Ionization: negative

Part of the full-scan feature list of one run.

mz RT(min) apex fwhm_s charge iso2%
164.894 10.97 2.3e1 32 - -
160.895 11.04 2.3e1 8 - -
160.892 11.12 3.0e1 14 - -
156.898 11.14 2.7e1 8 - -
146.897 11.14 2.3e1 8 - -
476.279 11.15 4.2e1 13 1 -
564.328 11.22 3.3e1 13 - -
200.894 11.27 3.2e1 59 - -
159.894 11.29 3.0e1 18 - -
200.895 11.56 2.9e1 20 - -
162.893 11.63 4.4e1 58 - -
156.895 11.63 2.3e1 14 - -
431.217 11.66 2.8e1 5 - -
160.892 11.73 2.8e1 34 - -
265.150 11.77 6.1e1 14 - -
431.222 11.83 5.8e1 12 - -
164.895 11.83 2.9e1 10 - -
161.894 11.92 2.7e1 31 - -
824.559 12.12 3.3e1 12 - -
200.890 12.24 2.4e1 6 - -
100.935 12.31 2.6e1 44 - -
115.921 12.33 4.6e1 149 - -
162.893 12.43 3.7e1 46 - -
826.567 12.45 4.6e1 5 - -
445.237 12.60 2.9e2 12 1 -
547.163 12.60 2.8e1 12 - -
419.182 12.60 2.4e1 5 - -
277.219 12.62 5.6e1 10 - -
159.894 12.63 2.4e1 21 - -
200.895 12.67 3.3e1 29 - -
485.283 12.69 1.1e2 16 - -
122.970 12.70 2.9e1 79 - -
156.893 12.72 2.4e1 8 - -
486.293 12.79 3.6e1 19 - -
160.896 12.79 2.4e1 27 - -
826.565 12.80 6.8e1 19 - -
824.546 12.87 4.5e1 14 1 -
485.282 12.96 6.0e1 6 - -
200.893 13.01 3.4e1 30 - -
311.168 13.04 2.6e1 9 - -
433.242 13.06 5.2e1 9 - -
824.554 13.14 4.8e1 13 1 -
718.441 13.21 2.5e1 11 - -
159.893 13.23 2.4e1 6 - -
162.893 13.25 3.4e1 81 - -
827.564 13.30 5.4e1 31 - -
200.896 13.30 2.7e1 18 - -
485.285 13.31 2.4e1 5 - -
309.179 13.47 3.0e1 13 - -
485.292 13.55 2.3e1 17 - -
200.892 13.57 3.1e1 26 - -
712.471 13.60 3.0e1 9 - -
718.429 13.62 3.1e1 53 - -
122.973 13.69 2.2e1 15 - -
824.553 13.81 7.0e1 16 - -
485.287 13.86 2.3e1 8 - -
828.570 13.89 3.4e1 26 - -
200.895 13.94 3.3e1 18 - -
200.891 14.11 2.7e1 6 - -
713.460 14.13 2.4e1 6 - -
824.543 14.22 8.4e1 24 - -
200.895 14.22 3.3e1 10 - -
713.464 14.33 2.9e1 13 - -
159.894 14.35 2.7e1 40 - -
200.891 14.40 3.3e1 12 - -
713.455 14.50 3.0e1 7 - -
828.567 14.54 5.8e1 43 - -
718.432 14.71 1.1e2 58 - -
279.236 14.71 2.6e1 8 - -
713.464 14.74 4.6e1 22 - -
824.548 14.76 1.4e2 63 1 -
447.254 14.79 2.3e2 24 1 -
279.232 14.79 3.3e1 16 - -
200.893 14.83 2.8e1 18 - -
159.894 14.84 3.0e1 13 - -
758.458 14.84 2.8e1 32 - -
134.897 14.84 2.3e1 32 - -
766.534 14.86 2.8e1 20 - -
161.893 14.86 2.5e1 36 - -
898.493 14.96 4.6e1 20 - -
716.411 14.98 2.6e1 8 - -
752.476 14.98 2.5e1 8 - -
720.436 14.98 2.3e1 11 - -
738.495 14.98 2.3e1 11 - -
712.463 15.00 1.1e2 96 - -
826.563 15.01 4.0e2 93 - -
713.181 15.01 3.2e1 20 1 -
144.892 15.01 2.7e1 13 - -
353.203 15.03 2.8e1 19 - -
827.568 15.07 1.9e2 97 1 14
713.477 15.07 4.6e1 7 - -
164.897 15.07 2.9e1 54 - -
816.532 15.08 2.9e1 14 - -
158.894 15.10 3.0e1 12 - -
828.564 15.12 6.4e1 44 - -
719.437 15.12 4.6e1 56 - -
162.894 15.13 5.4e1 84 - -
169.882 15.15 2.3e1 13 - -
117.928 15.20 3.4e1 29 - -
816.525 15.20 2.5e1 29 - -
159.893 15.22 3.5e1 58 - -
758.467 15.24 2.5e1 26 - -
925.235 15.25 2.9e1 20 1 -
738.505 15.25 2.6e1 31 - -
116.927 15.27 1.9e2 174 - -
156.895 15.27 3.6e1 66 - -
146.898 15.27 3.5e1 63 - -
766.552 15.27 2.9e1 4 - -
741.532 15.30 2.6e1 11 - -
689.468 15.32 4.2e1 23 - -
714.462 15.32 3.0e1 8 - -
899.501 15.32 2.7e1 26 - -
713.469 15.34 4.7e1 19 - -
872.485 15.35 8.6e1 24 1 -
901.496 15.35 2.4e1 11 - -
774.502 15.37 4.4e1 49 - -
720.451 15.37 2.6e1 9 - -
790.522 15.39 3.7e1 7 - -
925.224 15.39 2.8e1 10 1 -
728.486 15.41 1.3e2 31 1 13
160.897 15.41 3.7e1 11 - -
800.547 15.44 6.4e2 45 1 17
734.462 15.44 3.1e1 8 - -
144.894 15.44 3.1e1 11 - -
926.238 15.47 2.6e1 16 - -
325.183 15.47 2.5e1 27 - -
694.433 15.49 1.3e2 48 - -
802.547 15.49 9.2e1 22 - -
775.501 15.49 2.5e1 12 - -
485.288 15.51 3.3e1 52 - -
791.508 15.51 2.7e1 7 - -
817.541 15.51 2.4e1 39 - -
688.457 15.52 9.1e1 49 - -
117.926 15.52 3.4e1 10 - -
720.446 15.52 2.4e1 18 - -
714.483 15.54 2.5e1 29 - -
740.527 15.56 5.9e1 18 - -
695.439 15.56 5.5e1 33 - -
925.233 15.56 4.2e1 53 - -
176.853 15.56 2.3e1 19 - -
689.455 15.58 4.7e1 30 - -
816.546 15.59 2.7e1 17 - -
900.475 15.61 3.9e1 53 - -
144.892 15.61 2.6e1 10 - -
160.893 15.63 5.0e1 13 - -
123.905 15.63 2.2e1 34 - -
790.523 15.64 3.9e1 12 - -
161.894 15.64 3.2e1 32 - -
818.532 15.66 2.3e1 4 - -
775.507 15.66 2.3e1 7 - -
792.512 15.68 2.4e1 8 - -
728.491 15.69 1.1e2 24 - -
158.893 15.69 3.1e1 23 - -
325.190 15.71 2.3e1 11 - -
718.430 15.75 6.9e1 23 1 -
355.160 15.76 3.4e1 6 - -
158.896 15.76 2.6e1 6 - -
713.184 15.80 3.6e1 37 - -
713.469 15.80 3.5e1 11 - -
325.186 15.80 2.9e1 52 - -
828.572 15.83 4.7e1 16 - -
159.896 15.83 3.4e1 30 - -
713.176 15.85 3.2e1 11 - -
689.454 15.93 2.8e1 7 - -
178.841 15.93 2.7e1 11 - -
144.890 15.95 2.5e1 15 - -
117.926 15.98 4.6e1 57 - -
178.847 16.03 2.9e1 6 - -
134.894 16.07 2.7e1 20 - -
926.231 16.07 2.4e1 16 1 -
178.842 16.12 2.7e1 19 - -
158.894 16.21 2.3e1 21 - -
162.896 16.26 2.6e1 10 - -
234.822 16.41 2.5e1 24 - -
162.894 16.41 2.3e1 23 - -
182.989 16.43 2.3e1 17 - -
101.934 16.44 3.3e1 79 - -
384.709 16.48 2.2e1 31 - -
713.193 16.51 2.5e1 7 - -
199.852 16.55 5.5e1 81 - -
383.705 16.56 3.8e1 11 - -
184.865 16.56 2.5e1 21 - -
485.287 16.60 2.5e1 7 - -
201.859 16.61 3.5e1 18 - -
383.711 16.66 3.1e1 13 - -
383.705 16.80 3.4e1 10 - -
113.928 16.85 3.5e1 97 - -
293.179 16.94 2.8e1 16 - -
115.920 16.99 3.4e2 141 - -
397.224 17.00 2.6e1 11 - -
201.860 17.02 2.7e1 23 - -
100.934 17.11 1.8e2 120 - -
925.232 17.12 3.5e1 44 - -
200.858 17.14 1.0e2 79 - -
383.707 17.14 3.4e1 18 - -
293.179 17.16 5.1e1 4 - -
184.867 17.16 3.0e1 20 - -
926.249 17.16 2.4e1 18 - -
485.281 17.31 3.0e1 9 - -
201.858 17.34 2.3e1 12 - -
